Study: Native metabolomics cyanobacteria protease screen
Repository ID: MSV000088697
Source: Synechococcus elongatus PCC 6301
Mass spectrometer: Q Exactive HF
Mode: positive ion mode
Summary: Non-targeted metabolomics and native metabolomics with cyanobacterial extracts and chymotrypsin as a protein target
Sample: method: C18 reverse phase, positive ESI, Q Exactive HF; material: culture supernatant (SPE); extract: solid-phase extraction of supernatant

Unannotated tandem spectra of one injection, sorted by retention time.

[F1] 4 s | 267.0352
73.047,999 | 91.058,961 | 211.027,63 | 227.022,115 | 229.001,397 | 247.012,69 | 251.002,88 | 252.983,267 | 265.019,193 | 267.035,241

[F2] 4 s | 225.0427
73.047,22 | 75.044,15 | 91.058,33 | 93.054,19 | 207.033,18 | 209.011,19 | 209.030,14 | 211.008,24 | 225.043,999

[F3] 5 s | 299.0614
73.047,161 | 91.058,273 | 225.043,156 | 268.997,328 | 283.050,147 | 285.028,999

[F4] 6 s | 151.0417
73.047,362 | 75.044,343 | 81.070,274 | 91.057,451 | 93.037,261 | 93.054,401 | 95.086,467 | 109.065,252 | 123.081,228 | 151.042,999

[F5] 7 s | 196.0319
55.770,654 | 120.291,782 | 126.176,679 | 140.109,824 | 183.295,744 | 196.031,999

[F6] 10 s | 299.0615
73.047,158 | 91.058,287 | 268.997,401 | 277.995,160 | 285.028,999 | 299.060,162

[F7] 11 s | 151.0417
73.047,211 | 75.027,288 | 75.044,478 | 81.070,391 | 91.058,464 | 93.054,358 | 95.086,325 | 109.101,388 | 123.081,308 | 151.041,999

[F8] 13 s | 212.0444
51.717,393 | 56.677,487 | 153.673,446 | 162.024,453 | 212.047,999

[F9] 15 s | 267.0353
73.047,962 | 91.058,999 | 225.042,73 | 227.023,120 | 229.001,378 | 240.946,72 | 251.002,71 | 252.983,249 | 265.020,227 | 267.035,194

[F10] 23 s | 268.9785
60.333,19 | 72.232,21 | 86.483,19 | 154.660,18 | 171.308,19 | 248.469,19 | 267.001,23 | 268.978,999

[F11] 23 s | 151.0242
79.055,270 | 81.071,709 | 91.054,224 | 95.086,680 | 105.070,497 | 107.086,323 | 109.065,479 | 109.102,382 | 123.081,442 | 151.025,999

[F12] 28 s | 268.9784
155.081,16 | 158.035,18 | 224.995,23 | 250.052,18 | 267.000,20 | 268.978,999

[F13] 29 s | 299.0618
73.047,62 | 266.997,67 | 281.051,59 | 283.030,175 | 285.028,164 | 299.062,999

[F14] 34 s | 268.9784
70.833,17 | 75.745,16 | 78.848,15 | 242.585,18 | 254.962,20 | 266.998,25 | 268.978,999

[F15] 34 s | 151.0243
81.070,422 | 95.049,349 | 95.086,565 | 107.086,309 | 109.065,423 | 109.101,457 | 117.967,296 | 123.081,488 | 123.117,262 | 151.024,999

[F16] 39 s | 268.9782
224.246,18 | 266.999,29 | 268.978,999

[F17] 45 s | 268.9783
220.169,17 | 224.247,21 | 266.999,31 | 268.978,999

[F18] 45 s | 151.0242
81.070,270 | 95.086,437 | 105.070,241 | 109.065,312 | 109.102,270 | 117.966,333 | 123.081,346 | 128.020,354 | 133.065,205 | 151.025,999

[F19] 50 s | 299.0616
116.864,56 | 281.054,87 | 283.032,157 | 285.028,126 | 299.061,999

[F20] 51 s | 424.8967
90.977,999 | 218.102,38 | 220.935,533 | 288.922,126

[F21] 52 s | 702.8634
90.977,719 | 158.964,599 | 226.951,999 | 362.926,58

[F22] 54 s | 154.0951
59.003,50 | 109.959,58 | 111.089,780 | 112.971,55 | 116.967,180 | 130.982,999 | 131.001,134 | 137.069,64 | 149.012,182 | 154.096,486

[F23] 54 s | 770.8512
90.977,571 | 158.964,534 | 226.951,999 | 362.928,86

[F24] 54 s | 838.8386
90.977,394 | 103.025,37 | 110.843,39 | 137.978,38 | 158.964,473 | 226.952,999 | 294.940,94 | 362.926,158 | 430.913,58 | 745.468,47

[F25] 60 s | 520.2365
164.068,69 | 166.084,127 | 208.094,130 | 224.200,48 | 261.096,198 | 282.132,198 | 368.811,49 | 371.436,43 | 401.424,38 | 520.236,999

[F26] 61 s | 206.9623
61.011,999 | 80.946,51 | 116.966,242 | 130.982,36 | 138.091,33 | 146.993,59 | 176.969,836 | 178.948,47 | 192.982,39 | 194.935,45

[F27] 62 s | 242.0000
163.987,39 | 166.973,102 | 181.997,999 | 184.984,54 | 200.007,681 | 242.000,64

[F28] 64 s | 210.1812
57.071,87 | 61.011,72 | 62.019,41 | 74.097,999 | 90.948,51 | 105.917,32 | 118.925,44 | 150.951,47 | 180.962,62

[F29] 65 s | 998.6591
74.097,999 | 121.843,51 | 147.186,67 | 210.181,500 | 217.850,117 | 217.875,162 | 540.067,62 | 637.314,59 | 975.211,61

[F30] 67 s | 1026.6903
74.097,999 | 88.921,40 | 101.880,50 | 125.908,48 | 147.185,95 | 210.181,852 | 219.931,105 | 219.951,58 | 346.266,99 | 943.627,51

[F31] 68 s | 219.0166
61.011,168 | 116.967,121 | 130.982,238 | 144.997,227 | 156.997,61 | 158.954,91 | 159.014,999 | 176.969,67 | 203.143,216 | 219.013,176

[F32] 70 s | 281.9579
61.011,683 | 136.061,55 | 150.078,856 | 160.939,40 | 176.970,56 | 191.956,58 | 221.955,999 | 267.999,97

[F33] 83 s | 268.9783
61.992,27 | 70.880,24 | 76.932,25 | 136.062,638 | 137.067,431 | 150.077,28 | 200.012,36 | 224.269,29 | 266.998,37 | 268.978,999

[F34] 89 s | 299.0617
136.062,208 | 151.176,49 | 217.989,251 | 250.253,58 | 283.030,192 | 285.028,164 | 299.061,999

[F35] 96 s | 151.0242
61.011,112 | 73.047,551 | 91.058,999 | 120.941,34 | 151.024,98

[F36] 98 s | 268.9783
57.070,31 | 136.062,44 | 136.075,24 | 137.065,41 | 224.792,26 | 266.999,27 | 268.978,999

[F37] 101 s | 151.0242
61.011,87 | 73.047,614 | 81.070,44 | 91.058,999 | 95.086,45 | 105.070,36 | 109.065,34 | 151.024,117

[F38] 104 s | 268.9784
136.061,41 | 137.066,21 | 220.211,45 | 220.235,40 | 266.999,23 | 268.978,999

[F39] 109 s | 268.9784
109.090,24 | 137.065,33 | 181.002,25 | 220.229,73 | 267.000,25 | 268.978,999

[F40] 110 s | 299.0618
268.996,80 | 283.030,250 | 285.029,187 | 299.062,999

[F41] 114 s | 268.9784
53.988,21 | 254.963,35 | 266.999,34 | 268.978,999

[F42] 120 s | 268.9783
56.999,20 | 98.076,21 | 148.024,23 | 198.996,24 | 266.999,32 | 268.978,999

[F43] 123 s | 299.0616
61.011,106 | 75.027,49 | 136.062,999 | 137.066,648 | 146.035,43 | 217.928,107 | 217.954,37 | 283.030,150 | 285.027,75 | 299.062,697

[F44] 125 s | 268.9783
55.068,21 | 180.859,27 | 200.126,32 | 254.962,35 | 259.956,26 | 267.000,28 | 268.978,999

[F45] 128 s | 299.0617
73.047,62 | 136.062,270 | 137.065,148 | 225.015,86 | 251.894,48 | 268.999,68 | 281.048,50 | 283.031,225 | 285.029,208 | 299.062,999

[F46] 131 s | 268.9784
114.095,19 | 266.999,36 | 268.978,999

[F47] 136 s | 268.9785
64.974,19 | 75.015,26 | 266.998,39 | 268.978,999

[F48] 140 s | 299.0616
73.047,65 | 136.062,71 | 225.008,86 | 271.192,56 | 281.052,64 | 283.030,205 | 285.025,121 | 299.062,999

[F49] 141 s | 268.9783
111.917,21 | 201.979,20 | 219.025,24 | 224.248,39 | 266.999,25 | 268.978,999

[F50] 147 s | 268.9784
104.123,19 | 224.261,36 | 247.053,21 | 253.957,22 | 267.001,25 | 268.978,999

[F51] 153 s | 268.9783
59.782,24 | 119.831,22 | 146.819,24 | 222.050,24 | 268.978,999

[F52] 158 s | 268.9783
67.071,18 | 162.021,21 | 224.244,25 | 250.767,21 | 266.998,31 | 268.978,999

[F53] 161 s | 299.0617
54.899,40 | 82.939,42 | 240.982,39 | 266.998,47 | 269.714,42 | 272.010,37 | 281.053,90 | 283.031,148 | 285.029,78 | 299.061,999

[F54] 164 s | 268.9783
95.485,29 | 97.917,23 | 103.236,26 | 107.814,22 | 132.578,24 | 139.553,27 | 192.781,23 | 222.487,44 | 228.501,23 | 268.978,999

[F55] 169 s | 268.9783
52.051,20 | 81.113,25 | 174.822,21 | 206.861,24 | 220.221,63 | 239.293,23 | 254.963,37 | 266.998,29 | 268.978,999

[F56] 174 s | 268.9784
60.811,18 | 87.123,20 | 88.630,24 | 106.198,21 | 124.679,20 | 127.808,22 | 134.262,20 | 202.800,20 | 220.482,60 | 268.978,999

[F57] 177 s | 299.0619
75.974,58 | 117.924,54 | 268.997,62 | 283.030,197 | 285.029,186 | 299.062,999

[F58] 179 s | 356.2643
73.047,103 | 74.097,999 | 91.058,158 | 224.253,56 | 285.009,51 | 286.010,98

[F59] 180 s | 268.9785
51.947,18 | 164.099,19 | 224.248,34 | 267.001,32 | 268.978,999

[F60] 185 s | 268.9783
62.918,21 | 73.962,21 | 220.242,41 | 268.978,999

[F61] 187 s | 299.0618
91.058,107 | 134.867,52 | 224.251,64 | 283.030,198 | 285.029,150 | 299.061,999

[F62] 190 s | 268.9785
126.121,28 | 220.215,55 | 220.241,44 | 268.978,999

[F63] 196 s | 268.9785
59.600,22 | 64.243,28 | 64.831,25 | 69.153,21 | 149.565,27 | 150.371,27 | 219.269,29 | 268.978,999

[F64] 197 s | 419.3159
57.071,525 | 71.086,999 | 85.102,515 | 149.023,995

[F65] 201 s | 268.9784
50.811,31 | 51.488,30 | 56.213,40 | 56.882,30 | 116.007,32 | 188.694,33 | 217.171,219 | 268.978,999

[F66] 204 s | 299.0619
89.035,64 | 91.058,71 | 109.877,53 | 220.996,120 | 238.798,59 | 283.030,188 | 285.030,101 | 299.062,999

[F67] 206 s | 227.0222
63.008,112 | 86.097,999 | 217.163,668

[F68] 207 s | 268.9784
126.394,30 | 212.127,32 | 268.978,999

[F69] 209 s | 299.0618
229.973,56 | 283.030,142 | 285.028,119 | 299.062,999

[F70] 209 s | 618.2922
86.097,181 | 101.017,181 | 188.049,199 | 198.033,999 | 216.044,500 | 241.076,80 | 269.070,718 | 287.081,865 | 372.169,253 | 400.165,367

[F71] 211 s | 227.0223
64.964,144 | 86.097,416 | 90.977,252 | 115.102,155 | 170.974,151 | 203.939,240 | 208.886,199 | 210.990,248 | 216.892,162 | 227.019,999

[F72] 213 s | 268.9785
69.988,22 | 100.088,30 | 117.127,27 | 172.815,26 | 224.273,46 | 267.001,40 | 268.978,999

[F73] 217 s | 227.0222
83.086,498 | 86.097,999 | 90.977,723 | 134.964,547 | 184.099,564 | 224.263,725

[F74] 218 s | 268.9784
69.095,31 | 160.071,34 | 198.971,31 | 224.272,49 | 268.977,999

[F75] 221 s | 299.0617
267.001,55 | 283.030,139 | 285.029,107 | 299.062,999

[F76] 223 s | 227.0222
82.991,129 | 86.097,279 | 90.978,184 | 180.113,144 | 203.940,174 | 227.019,999

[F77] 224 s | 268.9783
51.174,30 | 65.159,31 | 65.445,32 | 74.542,27 | 212.294,32 | 224.279,50 | 268.978,999

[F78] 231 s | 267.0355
55.935,589 | 73.047,753 | 91.058,999 | 125.096,529

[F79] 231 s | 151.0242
73.047,349 | 81.071,388 | 91.058,539 | 95.086,566 | 109.065,499 | 109.101,454 | 123.117,246 | 140.032,563 | 148.021,373 | 151.024,999

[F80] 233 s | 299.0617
54.070,43 | 91.058,61 | 117.856,43 | 146.059,47 | 269.001,62 | 278.043,47 | 283.031,204 | 284.260,47 | 285.029,104 | 299.062,999

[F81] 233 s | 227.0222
54.981,412 | 69.071,494 | 83.050,435 | 86.097,813 | 90.977,834 | 95.050,439 | 183.117,394 | 221.841,999

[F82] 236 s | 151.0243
73.047,442 | 81.070,672 | 91.058,533 | 95.050,310 | 95.086,609 | 105.070,467 | 109.065,721 | 123.081,865 | 133.065,308 | 151.024,999

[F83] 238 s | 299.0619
164.805,57 | 218.984,161 | 281.050,104 | 283.031,179 | 285.027,140 | 299.062,999

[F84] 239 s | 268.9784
224.278,56 | 234.430,43 | 268.978,999

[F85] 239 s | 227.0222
59.955,207 | 69.071,273 | 86.097,938 | 90.977,283 | 102.109,266 | 203.939,355 | 210.991,261 | 224.267,392 | 227.021,999

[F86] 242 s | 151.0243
67.055,272 | 73.048,360 | 81.071,355 | 91.058,368 | 95.050,432 | 95.086,433 | 109.065,433 | 123.044,214 | 123.081,377 | 151.024,999

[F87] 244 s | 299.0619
59.918,59 | 73.047,67 | 86.888,55 | 224.280,98 | 283.030,274 | 285.029,92 | 286.876,66 | 299.062,999

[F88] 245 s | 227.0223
86.097,380 | 90.977,237 | 200.055,166 | 210.990,239 | 216.889,201 | 224.274,241 | 227.019,999

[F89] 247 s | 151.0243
73.048,568 | 81.070,348 | 91.058,393 | 95.086,427 | 100.025,237 | 109.065,693 | 117.967,261 | 151.025,999

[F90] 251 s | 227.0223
86.097,457 | 90.977,298 | 114.090,220 | 126.030,197 | 131.075,281 | 165.118,295 | 216.892,241 | 221.129,600 | 227.019,999

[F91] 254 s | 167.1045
79.055,449 | 93.070,419 | 107.086,536 | 121.101,518 | 137.096,259 | 143.976,259 | 149.044,409 | 149.096,366 | 151.024,383 | 167.105,999

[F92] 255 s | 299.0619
65.884,64 | 117.873,65 | 182.892,68 | 215.904,60 | 281.051,89 | 283.030,252 | 285.028,76 | 299.061,999

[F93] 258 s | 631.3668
60.045,46 | 86.097,999 | 189.088,88 | 189.124,127 | 199.181,279 | 217.082,234 | 220.169,99 | 227.175,108 | 303.324,46 | 330.167,88

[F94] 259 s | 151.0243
67.055,353 | 73.048,312 | 81.070,444 | 91.058,586 | 95.086,646 | 100.025,365 | 109.065,493 | 109.102,395 | 123.080,599 | 151.024,999

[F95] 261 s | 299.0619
91.058,68 | 163.974,55 | 216.823,483 | 244.736,57 | 283.030,229 | 285.029,129 | 299.062,999

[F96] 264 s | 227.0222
86.097,569 | 90.977,328 | 117.064,219 | 155.862,216 | 218.033,488 | 218.059,613 | 221.903,252 | 227.022,999

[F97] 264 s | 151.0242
73.047,315 | 81.071,453 | 91.058,383 | 95.086,302 | 109.065,485 | 109.102,313 | 116.967,253 | 123.081,523 | 133.066,237 | 151.025,999

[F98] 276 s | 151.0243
67.055,320 | 73.048,292 | 81.070,325 | 91.058,455 | 93.070,341 | 95.086,375 | 105.070,353 | 109.065,652 | 109.101,359 | 151.024,999

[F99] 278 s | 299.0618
52.959,55 | 56.982,59 | 76.971,60 | 150.997,54 | 281.052,72 | 283.029,117 | 299.062,999

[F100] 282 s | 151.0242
81.070,401 | 87.945,183 | 91.058,488 | 95.086,384 | 100.025,214 | 105.070,234 | 107.086,203 | 109.065,530 | 123.081,275 | 151.024,999
